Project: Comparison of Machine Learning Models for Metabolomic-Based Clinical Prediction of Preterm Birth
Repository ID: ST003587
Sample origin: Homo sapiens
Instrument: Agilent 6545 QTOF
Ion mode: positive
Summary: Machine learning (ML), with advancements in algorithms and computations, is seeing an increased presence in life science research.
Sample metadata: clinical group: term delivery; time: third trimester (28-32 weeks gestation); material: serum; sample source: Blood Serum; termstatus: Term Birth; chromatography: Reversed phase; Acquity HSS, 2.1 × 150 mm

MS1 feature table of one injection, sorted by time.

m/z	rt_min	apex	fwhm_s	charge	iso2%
749.418	4.49	1.7e3	9	-	-
126.091	4.49	1.4e3	4	-	-
331.171	4.49	1.1e3	4	-	-
407.223	4.50	3.5e3	4	1	-
483.287	4.50	1.6e3	11	2	-
849.489	4.50	1.5e3	24	1	-
223.153	4.50	7.8e2	3	-	-
241.104	4.50	2.2e3	6	-	-
531.325	4.50	1.8e3	12	-	-
505.271	4.50	1.2e3	13	-	-
289.154	4.50	1.2e3	4	-	-
254.136	4.50	8.9e2	3	-	-
795.456	4.50	7.9e2	32	-	-
120.080	4.51	3.1e3	3	1	-
344.193	4.51	2.3e3	4	1	-
553.309	4.51	1.6e3	18	-	-
494.274	4.51	1.3e3	12	2	-
301.151	4.51	7.1e2	6	-	-
174.127	4.51	4.2e3	7	1	-
848.487	4.51	3.9e3	22	-	-
511.287	4.51	2.5e3	15	-	-
175.074	4.51	2.4e3	3	-	-
927.528	4.51	1.3e3	15	-	-
426.763	4.51	7.1e2	19	-	-
266.128	4.52	7.6e2	3	-	-
404.750	4.52	7.1e2	23	-	-
191.997	4.52	1.0e3	3	-	-
777.448	4.53	1.1e3	23	-	-
549.808	4.53	9.9e2	13	2	-
512.287	4.53	9.4e2	18	-	-
172.097	4.53	8.7e2	4	-	-
319.162	4.53	8.4e2	3	-	-
398.750	4.53	8.3e2	13	2	-
561.810	4.54	1.9e3	11	2	-
960.557	4.54	1.2e3	21	-	-
694.380	4.54	9.0e2	11	-	-
504.278	4.54	7.6e2	16	-	-
515.818	4.54	7.5e2	22	-	-
928.530	4.54	6.9e2	21	-	-
985.571	4.54	4.6e3	13	1	-
608.340	4.54	3.1e3	21	-	-
530.824	4.54	2.7e3	12	1	-
731.408	4.54	1.5e3	14	1	-
857.487	4.54	1.3e3	10	1	39
495.240	4.54	1.3e3	3	-	-
890.502	4.54	1.2e3	25	1	-
568.817	4.54	6.9e2	16	-	-
552.806	4.55	1.9e3	12	-	-
236.096	4.55	9.0e2	7	-	-
793.446	4.55	8.5e2	26	-	-
583.823	4.55	7.3e2	15	2	-
166.086	4.55	7.2e2	5	-	-
558.801	4.55	6.9e2	12	-	-
227.126	4.55	6.9e2	17	-	-
541.815	4.56	1.9e3	10	-	-
271.114	4.56	1.1e3	5	-	-
269.099	4.56	5.5e3	4	1	-
248.125	4.56	3.3e3	3	-	-
313.664	4.56	2.2e3	4	2	-
608.841	4.56	1.3e3	13	2	-
170.117	4.56	1.0e3	4	-	-
229.106	4.57	5.1e3	4	1	-
210.109	4.57	4.0e3	3	-	-
586.357	4.57	2.4e3	13	-	-
959.555	4.57	2.2e3	22	-	-
617.345	4.57	1.7e3	13	-	-
163.549	4.57	1.4e3	3	-	-
560.805	4.57	1.1e3	14	2	-
587.353	4.57	1.0e3	10	-	-
364.222	4.57	7.6e2	4	-	-
616.840	4.57	7.0e2	16	-	-
294.691	4.57	2.9e3	5	2	-
129.091	4.57	1.4e3	5	-	-
224.127	4.58	1.9e3	3	-	-
213.073	4.58	1.4e3	3	-	-
416.248	4.58	8.4e2	11	-	-
695.332	4.58	8.1e2	5	-	-
559.813	4.58	7.3e2	16	-	-
626.375	4.58	7.1e2	2	-	-
358.208	4.59	2.7e3	4	1	-
421.202	4.59	9.2e2	4	-	-
614.338	4.59	7.0e2	15	-	-
616.341	4.59	1.4e3	14	-	-
605.342	4.59	1.1e3	11	2	-
617.846	4.59	1.1e3	11	2	-
615.346	4.59	8.4e2	18	-	-
239.124	4.60	5.3e3	5	1	-
930.548	4.60	4.5e3	12	-	-
211.094	4.60	4.3e3	4	1	-
257.135	4.60	2.3e3	4	-	-
888.515	4.60	7.8e2	30	-	-
119.085	4.60	7.5e2	7	-	-
273.130	4.60	2.1e3	14	-	-
586.859	4.60	1.4e3	12	-	-
520.330	4.60	9.0e2	3	-	-
597.850	4.61	1.0e3	14	-	-
482.294	4.61	8.6e2	17	-	-
402.235	4.61	5.1e3	3	1	-
347.166	4.62	4.0e3	6	-	-
255.120	4.62	3.5e3	4	-	-
664.377	4.62	1.6e3	20	2	-
481.275	4.62	1.6e3	6	-	-
476.268	4.62	8.1e2	13	2	-
123.080	4.62	6.8e2	7	-	-
150.089	4.62	1.4e3	4	-	-
331.209	4.62	1.2e3	3	-	-
227.089	4.62	1.2e3	4	-	-
544.341	4.62	7.8e2	18	-	-
209.078	4.63	5.1e3	4	1	-
117.549	4.63	1.6e3	4	-	-
124.036	4.63	1.0e3	4	-	-
104.043	4.63	8.7e2	4	-	-
58.065	4.63	7.9e2	3	-	-
128.107	4.64	1.6e3	5	-	-
527.315	4.64	1.1e3	19	-	-
239.070	4.64	1.1e3	5	-	-
265.104	4.64	7.3e2	29	-	-
220.094	4.64	7.3e2	4	-	-
211.143	4.64	2.8e3	3	-	-
239.088	4.64	2.5e3	4	-	-
144.549	4.64	1.5e3	6	-	-
774.449	4.64	1.2e3	14	-	-
842.476	4.64	1.0e3	15	-	-
968.555	4.64	8.3e2	11	-	-
537.830	4.64	8.2e2	13	2	-
694.892	4.64	7.2e2	16	2	-
221.077	4.65	2.0e3	4	-	-
451.249	4.65	1.9e3	4	1	-
641.891	4.65	1.9e3	12	2	-
663.874	4.65	1.7e3	13	-	-
672.878	4.65	1.6e3	13	-	-
225.073	4.65	1.5e3	4	-	-
931.547	4.65	1.3e3	13	-	-
652.882	4.65	1.1e3	12	1	-
311.079	4.65	7.9e2	5	-	-
571.352	4.65	7.2e2	22	-	-
469.277	4.65	2.3e3	6	1	-
284.139	4.65	9.5e2	3	-	-
805.451	4.65	9.2e2	14	-	-
203.044	4.66	1.4e3	3	-	-
192.101	4.66	7.7e2	4	-	-
885.518	4.66	7.4e2	38	-	-
234.122	4.66	6.8e2	3	-	-
195.099	4.66	5.4e3	5	-	-
673.381	4.66	1.3e3	14	-	-
660.875	4.66	8.8e2	14	2	-
689.398	4.66	8.7e2	10	1	-
454.284	4.66	8.0e2	11	-	-
642.889	4.66	7.8e2	9	-	-
720.411	4.67	1.3e3	19	-	-
672.376	4.67	9.1e2	17	-	-
465.280	4.67	7.8e2	15	-	-
120.531	4.67	6.7e2	2	-	-
622.355	4.67	1.5e3	22	-	-
400.219	4.67	1.1e3	4	-	-
430.229	4.67	9.1e2	5	-	-
233.114	4.67	8.5e2	3	-	-
243.113	4.67	7.7e2	2	-	-
199.028	4.67	6.8e2	3	-	-
183.062	4.68	4.9e3	3	-	-
372.257	4.68	7.0e2	5	-	-
205.044	4.69	1.2e3	3	-	-
369.198	4.69	1.2e3	13	-	-
699.441	4.69	3.5e3	11	-	-
350.224	4.69	3.1e3	12	2	-
719.408	4.69	2.7e3	20	-	-
697.425	4.69	1.4e3	12	2	-
279.119	4.69	8.6e2	7	-	-
207.098	4.70	3.7e3	4	1	-
728.914	4.70	1.6e3	9	-	-
623.354	4.70	1.1e3	20	-	-
531.801	4.70	9.3e2	12	-	-
763.950	4.70	7.0e2	14	-	-
261.157	4.70	1.5e3	3	-	-
750.425	4.70	1.2e3	21	-	-
679.392	4.70	7.5e2	21	-	-
143.036	4.71	3.6e3	4	-	-
291.080	4.71	1.8e3	4	-	-
189.059	4.71	1.6e3	3	-	-
671.874	4.71	1.2e3	14	-	-
700.443	4.71	1.1e3	13	-	-
515.208	4.71	1.1e3	2	-	-
283.006	4.71	8.6e2	3	-	-
679.885	4.71	8.4e2	15	-	-
285.004	4.71	7.7e2	2	-	-
725.410	4.71	6.9e2	15	-	-
953.544	4.71	6.7e2	23	-	-
267.120	4.71	3.4e3	3	1	-
283.151	4.71	2.4e3	6	-	-
257.135	4.71	2.1e3	4	-	-
775.445	4.71	1.9e3	13	-	-
285.064	4.71	1.2e3	3	-	-
266.091	4.71	1.1e3	2	-	-
724.427	4.71	9.9e2	13	-	-
559.263	4.71	9.1e2	2	-	-
670.881	4.71	7.6e2	15	-	-
143.118	4.71	7.6e2	3	-	-
728.413	4.72	2.2e3	11	1	-
783.946	4.72	2.1e3	11	2	-
753.456	4.72	1.1e3	12	-	-
734.422	4.72	9.9e2	21	-	-
364.221	4.72	7.7e2	3	-	-
564.349	4.72	7.4e2	8	-	-
91.054	4.72	6.8e2	4	-	-
103.054	4.72	2.9e3	3	-	-
727.410	4.72	1.4e3	17	2	-
733.423	4.72	1.1e3	24	-	-
782.944	4.72	1.1e3	14	-	-
587.337	4.72	1.0e3	11	-	-
271.110	4.72	1.0e3	2	-	-
283.114	4.72	9.2e2	8	-	-
716.411	4.72	9.1e2	14	2	-
708.917	4.72	9.0e2	13	-	-
805.961	4.72	8.2e2	16	2	-
502.308	4.72	7.9e2	14	-	-
726.915	4.72	7.1e2	24	-	-
719.910	4.73	1.6e3	11	-	-
831.479	4.73	1.4e3	16	-	-
775.945	4.73	9.8e2	11	-	-
845.491	4.73	8.3e2	24	-	-
750.927	4.73	7.8e2	13	-	-
301.161	4.73	9.8e2	8	-	-
219.098	4.74	4.7e3	3	1	-
196.131	4.74	1.2e3	3	-	-
784.950	4.74	8.1e2	13	-	-
790.459	4.74	7.8e2	18	-	-
680.389	4.74	7.5e2	20	-	-
156.138	4.75	3.2e3	3	-	-
461.218	4.75	2.1e3	3	2	-
921.428	4.75	2.0e3	3	-	-
216.099	4.75	1.5e3	4	-	-
726.415	4.75	8.9e2	16	-	-
602.387	4.75	7.5e2	11	-	-
774.942	4.75	1.8e3	11	-	-
343.135	4.75	1.3e3	3	-	-
320.463	4.75	1.0e3	3	3	-
776.453	4.75	7.2e2	25	-	-
480.191	4.75	7.1e2	3	-	-
735.921	4.75	6.9e2	12	-	-
251.125	4.76	2.6e3	10	-	-
238.143	4.76	1.3e3	3	-	-
861.996	4.76	7.5e2	15	-	-
383.130	4.76	4.9e3	4	1	-
592.345	4.76	2.2e3	7	-	-
416.749	4.76	1.4e3	10	-	-
783.445	4.76	1.2e3	13	-	-
361.148	4.76	1.1e3	5	-	-
638.381	4.76	9.7e2	27	-	-
752.959	4.76	9.3e2	12	-	-
593.356	4.76	9.0e2	20	-	-
253.140	4.76	7.2e2	8	-	-
839.481	4.77	2.2e3	11	2	-
525.739	4.77	2.1e3	3	2	-
838.479	4.77	1.2e3	18	2	-
576.349	4.77	9.0e2	13	1	-
887.013	4.77	8.5e2	12	-	-
405.758	4.77	2.8e3	11	-	-
830.476	4.77	2.0e3	15	-	-
382.485	4.77	1.1e3	3	-	-
424.732	4.77	1.1e3	10	-	-
363.477	4.77	9.8e2	3	3	-
808.992	4.77	7.0e2	13	-	-
126.091	4.78	1.9e3	3	-	-
554.249	4.78	1.9e3	3	2	-
251.175	4.78	1.4e3	3	-	-
790.952	4.78	9.2e2	14	1	-
495.275	4.78	9.1e2	4	-	-
781.950	4.78	8.0e2	13	-	-
218.115	4.78	7.5e2	3	-	-
539.666	4.78	7.0e2	13	-	-
255.120	4.78	2.7e3	5	-	-
414.234	4.78	2.3e3	20	-	-
698.410	4.78	1.0e3	20	-	-
131.001	4.78	9.6e2	5	-	-
917.028	4.78	7.2e2	15	1	-
406.260	4.79	1.5e3	10	-	-
830.978	4.79	1.4e3	12	-	-
261.064	4.79	9.6e2	3	-	-
642.871	4.79	9.2e2	11	2	-
417.251	4.79	8.2e2	18	-	-
273.124	4.79	8.1e2	3	-	-
810.505	4.80	1.1e3	12	-	-
273.159	4.80	9.6e2	3	-	-
791.457	4.80	9.2e2	18	1	-
391.192	4.80	2.4e3	6	1	-
698.905	4.80	7.3e2	15	-	-
306.205	4.81	1.7e3	3	-	-
895.516	4.81	1.5e3	12	-	-
345.150	4.81	1.5e3	4	-	-
211.143	4.81	1.3e3	3	-	-
666.270	4.81	1.0e3	3	2	-
685.356	4.81	7.0e2	3	-	-
576.688	4.81	6.7e2	11	-	-
432.707	4.81	2.1e3	3	2	-
301.456	4.81	1.3e3	3	-	-
451.680	4.81	1.1e3	3	2	-
942.045	4.81	1.1e3	11	-	-
432.245	4.81	8.9e2	19	-	-
655.278	4.81	8.3e2	3	2	-
165.088	4.82	5.3e3	3	1	-
949.548	4.82	9.8e2	16	-	-
685.101	4.82	8.6e2	3	-	-
753.944	4.82	8.2e2	16	-	-
808.488	4.82	7.8e2	17	-	-
676.668	4.82	7.6e2	3	3	-
651.382	4.82	7.5e2	33	-	-
580.345	4.82	2.4e3	5	1	-
594.844	4.82	1.3e3	16	-	-
886.011	4.82	1.2e3	11	-	-
917.527	4.82	8.7e2	14	-	-
272.184	4.82	7.3e2	4	-	-
249.109	4.83	4.7e3	4	1	-
613.339	4.83	2.9e3	3	1	-
951.050	4.83	1.3e3	11	-	-
894.013	4.83	1.0e3	15	2	-
896.017	4.83	8.0e2	13	-	-
827.478	4.83	6.9e2	23	-	-
957.573	4.83	4.4e3	17	1	-
318.164	4.83	1.6e3	4	2	-
942.547	4.83	1.1e3	16	-	-
215.125	4.83	1.0e3	5	-	-
95.085	4.83	9.9e2	4	-	-
837.483	4.83	9.0e2	17	2	-
613.375	4.83	8.9e2	13	3	-
699.411	4.83	6.7e2	11	-	-
123.080	4.84	1.5e3	4	-	-
886.513	4.84	1.5e3	14	-	-
224.125	4.84	1.2e3	4	-	-
749.440	4.84	9.0e2	6	-	-
191.067	4.84	8.1e2	7	-	-
846.988	4.84	7.1e2	17	-	-
455.261	4.85	1.7e3	3	1	-
151.075	4.85	9.3e2	3	-	-
257.099	4.85	8.4e2	5	-	-
951.552	4.85	8.3e2	13	-	-
902.021	4.85	7.5e2	17	1	-
535.800	4.85	7.3e2	17	2	-
788.466	4.85	3.3e3	15	1	-
516.826	4.85	1.9e3	15	-	-
483.274	4.85	1.7e3	15	1	-
201.111	4.85	1.7e3	4	-	-
528.319	4.85	1.1e3	14	-	-
480.266	4.85	8.0e2	15	-	-
950.046	4.85	7.5e2	13	-	-
172.133	4.85	7.0e2	7	-	-
209.114	4.86	1.2e3	15	-	-
355.210	4.86	1.1e3	3	-	-
749.448	4.86	1.0e3	13	-	-
809.475	4.86	1.0e3	16	1	-
297.179	4.86	8.9e2	3	-	-
946.552	4.86	7.7e2	36	-	-
247.054	4.86	6.9e2	4	-	-
194.115	4.86	5.1e3	7	1	-
273.129	4.86	7.5e2	6	-	-
887.515	4.86	7.5e2	15	-	-
225.109	4.87	4.5e3	5	1	-
461.292	4.87	2.5e3	13	2	-
271.114	4.87	1.7e3	7	-	-
950.548	4.87	1.6e3	11	-	-
941.544	4.87	1.4e3	15	-	-
691.413	4.87	1.4e3	21	-	-
517.328	4.87	1.3e3	14	-	-
543.313	4.87	1.1e3	19	-	-
285.129	4.87	1.0e3	5	-	-
902.522	4.87	8.1e2	20	-	-
901.524	4.87	7.5e2	21	-	-
231.122	4.87	7.4e2	5	-	-
949.053	4.87	7.3e2	16	-	-
595.347	4.87	7.0e2	24	-	-
525.302	4.87	2.1e3	19	1	-
899.533	4.87	1.9e3	15	-	-
639.386	4.87	9.9e2	21	-	-
754.440	4.87	9.6e2	13	2	-
483.776	4.87	9.4e2	15	-	-
844.491	4.87	9.0e2	28	-	-
865.008	4.87	8.6e2	13	-	-
650.734	4.87	8.0e2	12	3	-
893.018	4.87	7.4e2	13	-	-
317.155	4.88	2.4e3	9	-	-
472.283	4.88	1.6e3	13	2	-
997.078	4.88	9.0e2	10	2	-
973.063	4.88	6.9e2	16	-	-
352.164	4.88	3.2e3	3	1	-
372.224	4.88	2.5e3	3	1	-
692.415	4.88	9.2e2	22	-	-
594.344	4.89	2.1e3	17	-	-
315.136	4.89	1.5e3	4	-	-
809.973	4.89	8.6e2	12	-	-
253.104	4.89	3.6e3	4	-	-
140.107	4.89	2.0e3	3	-	-
162.089	4.89	1.0e3	3	-	-
704.419	4.89	1.0e3	16	-	-
687.416	4.89	8.6e2	13	-	-
153.055	4.90	4.2e3	3	1	-
181.084	4.90	3.3e3	4	-	-
900.531	4.90	1.2e3	19	-	-
182.088	4.90	1.1e3	7	-	-
948.551	4.90	7.7e2	17	-	-
700.413	4.90	6.9e2	15	-	-
658.060	4.90	6.7e2	7	-	-
